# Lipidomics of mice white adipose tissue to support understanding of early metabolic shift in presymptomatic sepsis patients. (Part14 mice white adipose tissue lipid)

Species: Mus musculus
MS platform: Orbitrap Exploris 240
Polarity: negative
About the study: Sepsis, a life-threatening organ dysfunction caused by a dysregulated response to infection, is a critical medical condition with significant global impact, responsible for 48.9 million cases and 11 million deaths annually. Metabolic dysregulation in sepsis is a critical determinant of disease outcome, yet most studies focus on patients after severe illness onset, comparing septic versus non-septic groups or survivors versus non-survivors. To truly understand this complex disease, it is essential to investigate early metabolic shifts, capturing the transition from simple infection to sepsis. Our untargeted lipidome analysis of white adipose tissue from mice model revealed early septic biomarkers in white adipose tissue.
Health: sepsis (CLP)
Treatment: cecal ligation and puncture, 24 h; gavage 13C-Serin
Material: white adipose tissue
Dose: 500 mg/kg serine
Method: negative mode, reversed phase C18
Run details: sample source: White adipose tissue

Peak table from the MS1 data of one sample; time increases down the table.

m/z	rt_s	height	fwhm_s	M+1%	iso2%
421.226	789	6.1e5	3	-	-
1145.094	789	5.2e5	4	90	94
248.960	789	4.6e5	5	-	-
494.105	789	4.4e5	3	-	-
1221.186	789	3.8e5	3	-	-
1180.184	789	3.6e5	5	-	-
1025.245	789	3.5e5	3	-	-
951.233	789	2.9e5	5	93	94
239.903	789	2.1e5	5	-	-
1097.203	789	2.0e5	5	103	-
248.849	789	1.8e5	3	-	-
1282.152	789	1.8e5	3	-	-
496.103	789	1.6e5	3	-	-
1043.182	789	1.5e5	4	-	-
753.473	790	6.8e5	5	-	-
782.427	790	5.6e5	4	-	-
440.888	790	4.3e5	10	-	-
685.171	790	4.0e5	2	-	-
829.643	790	3.6e5	5	-	-
377.272	790	1.7e5	4	-	-
340.203	790	1.6e5	3	-	-
378.918	791	4.4e5	18	-	-
304.914	791	9.0e5	178	-	-
203.074	792	1.1e6	7	-	-
1215.108	792	7.6e5	3	-	-
310.931	792	4.0e5	16	-	-
729.176	792	3.4e5	9	-	-
1127.268	793	1.2e6	3	-	-
1216.102	793	1.1e6	3	73	82
1120.202	793	1.1e6	5	-	-
1125.267	793	1.1e6	3	84	-
1154.193	793	9.6e5	4	70	-
877.211	793	7.4e5	5	65	79
1240.141	793	6.2e5	6	-	-
1144.162	793	5.3e5	6	-	-
372.901	793	3.2e5	12	-	-
201.071	793	8.3e5	5	-	-
1002.173	793	7.9e5	3	-	-
953.121	793	7.8e5	10	78	78
1032.157	793	7.8e5	6	-	-
288.936	793	6.9e5	6	-	-
1153.192	793	5.9e5	5	-	-
227.494	793	5.7e5	6	-	-
981.117	794	7.5e5	5	73	73
803.196	794	6.5e5	5	63	-
1145.162	794	6.4e5	5	-	-
897.153	794	9.5e5	6	-	-
242.943	795	7.6e5	21	-	-
706.531	796	8.9e5	5	-	-
808.442	796	8.5e5	3	50	-
663.520	796	7.0e5	3	-	-
770.570	796	6.7e5	6	-	-
880.529	796	5.6e5	3	-	-
421.226	796	5.0e5	3	-	-
492.109	796	4.2e5	3	-	-
249.978	796	1.1e6	6	-	-
1221.184	796	9.9e5	5	85	95
778.356	796	9.8e5	4	54	98
949.163	796	8.7e5	6	88	96
798.413	796	8.2e5	4	-	-
235.926	796	7.4e5	15	-	-
680.510	796	5.9e5	3	-	-
771.573	796	5.7e5	3	-	-
248.960	796	4.9e5	3	-	-
491.359	796	4.6e5	4	-	-
782.351	796	4.4e5	3	-	-
1039.211	796	3.8e5	6	-	-
371.065	796	3.7e5	3	-	-
775.515	796	3.7e5	3	-	-
996.076	797	5.5e5	4	95	52
239.949	797	2.6e5	14	-	-
1010.130	797	1.6e5	5	-	-
788.385	798	8.0e5	5	33	52
1089.236	798	6.0e5	4	-	-
1134.133	798	2.2e5	4	-	-
778.575	798	2.1e5	4	-	-
508.876	798	1.8e5	4	-	-
1057.226	798	3.3e5	4	77	75
1146.098	798	2.6e5	7	-	-
493.242	798	2.4e5	11	-	-
1368.188	798	1.7e5	5	89	-
843.659	799	6.5e5	5	59	-
857.675	799	4.5e5	3	47	-
1295.169	799	3.0e5	3	-	-
221.025	799	2.7e5	19	-	-
794.570	799	2.2e5	4	-	-
1317.274	799	1.7e5	4	100	-
1218.109	799	1.6e5	3	89	-
817.643	800	1.0e6	5	59	21
1083.186	800	9.2e5	3	42	-
1290.172	800	6.9e5	12	116	107
1041.203	800	3.9e5	8	64	47
885.632	800	2.7e5	4	-	-
1033.184	800	2.6e5	3	-	-
1185.126	800	2.5e5	5	-	-
973.189	800	2.1e5	4	-	-
1134.232	800	1.6e5	5	-	-
875.685	800	3.5e5	5	-	-
1145.092	800	1.9e5	3	-	-
1241.166	800	1.6e5	10	-	-
1215.163	801	2.6e5	7	-	-
502.138	801	2.6e5	7	-	-
205.840	801	2.1e5	16	-	-
210.950	801	2.0e5	13	-	-
1289.172	802	6.6e5	14	-	-
219.845	802	3.6e5	10	-	-
1098.208	802	2.6e5	4	-	-
1097.206	802	2.4e5	5	-	-
221.842	802	2.0e5	12	-	-
261.892	802	1.9e5	17	-	-
215.868	802	1.7e5	15	-	-
229.921	802	1.7e5	9	-	-
299.002	802	1.5e5	4	-	-
207.837	802	1.9e5	9	-	-
1261.134	802	1.5e5	5	-	-
1211.157	803	3.3e5	16	106	-
256.955	803	1.9e5	7	-	-
818.159	803	1.8e5	4	-	-
1091.155	804	1.1e6	6	-	-
1238.163	804	3.6e5	9	80	-
1117.131	804	1.8e5	6	-	-
729.552	804	1.5e5	3	-	-
1151.189	804	9.7e5	12	91	-
609.557	804	7.5e5	5	37	-
1155.187	804	6.2e5	23	-	-
1213.156	804	4.9e5	20	-	-
1182.202	804	3.5e5	12	59	-
1242.075	804	3.4e5	5	-	-
1262.133	804	2.5e5	7	57	-
1260.133	804	2.4e5	7	-	-
1219.126	804	2.4e5	9	-	-
626.548	804	2.2e5	4	-	-
1122.208	804	2.2e5	11	-	-
1245.075	804	1.6e5	4	-	-
259.934	804	1.5e5	8	-	-
1302.042	804	1.5e5	6	-	-
1180.206	805	7.6e5	4	-	-
1233.200	805	6.8e5	12	-	-
873.670	805	6.4e5	5	72	-
1150.026	805	4.1e5	4	75	109
1250.105	805	3.5e5	8	95	99
956.122	805	2.5e5	5	63	-
1115.057	805	2.2e5	9	108	-
599.528	805	2.2e5	5	-	-
1044.186	805	1.9e5	9	-	-
227.492	805	1.8e5	3	-	-
1013.271	805	1.7e5	4	-	-
1100.162	805	1.6e5	6	-	-
935.111	806	1.3e6	6	90	96
1160.055	806	1.1e6	5	102	-
846.622	806	8.8e5	5	40	-
1170.085	806	8.0e5	5	90	104
1092.156	806	5.6e5	6	89	61
1215.148	806	3.1e5	5	-	-
1098.159	806	3.0e5	3	-	-
1117.056	806	2.8e5	5	57	-
792.612	806	2.8e5	4	-	-
982.117	806	1.8e5	4	-	-
802.575	806	1.0e6	3	54	-
1240.168	806	3.3e5	10	-	-
846.563	806	2.6e5	3	-	-
1218.138	806	2.0e5	7	-	-
1161.141	806	1.5e5	7	-	-
1019.222	807	9.4e5	3	94	-
743.139	807	7.0e5	3	60	42
1022.219	807	4.5e5	3	-	-
911.647	807	2.9e5	5	62	-
231.932	807	1.7e5	10	-	-
995.260	808	1.2e6	3	91	88
768.354	808	1.6e5	3	-	-
1180.204	810	5.5e5	3	-	-
1024.176	810	5.1e5	7	-	-
692.340	810	4.7e5	3	-	-
205.988	810	1.8e5	5	-	-
1153.187	810	1.2e6	5	-	-
1156.185	810	4.3e5	12	-	-
1056.091	810	4.0e5	4	-	-
818.628	810	3.0e5	4	-	-
316.948	810	1.8e5	8	-	-
1098.096	810	1.5e5	5	-	-
1037.196	811	8.0e5	4	94	96
1205.098	811	7.1e5	3	84	71
896.153	811	7.0e5	3	52	-
1035.181	811	6.2e5	3	62	-
1215.134	811	6.0e5	3	87	64
1057.091	811	4.5e5	4	93	41
1204.098	811	3.9e5	3	-	-
1214.153	811	3.9e5	19	-	-
1116.138	811	3.5e5	5	55	-
1126.173	811	3.2e5	6	83	-
1209.095	811	3.1e5	3	-	-
1055.091	811	3.0e5	5	-	-
1186.180	811	2.8e5	3	-	-
973.188	811	2.8e5	3	-	-
1240.079	811	2.5e5	10	109	-
1099.097	811	1.9e5	4	-	-
1243.074	812	3.1e5	6	95	-
1115.137	812	3.0e5	5	-	-
1125.174	812	2.7e5	6	-	-
1138.078	812	2.0e5	4	-	-
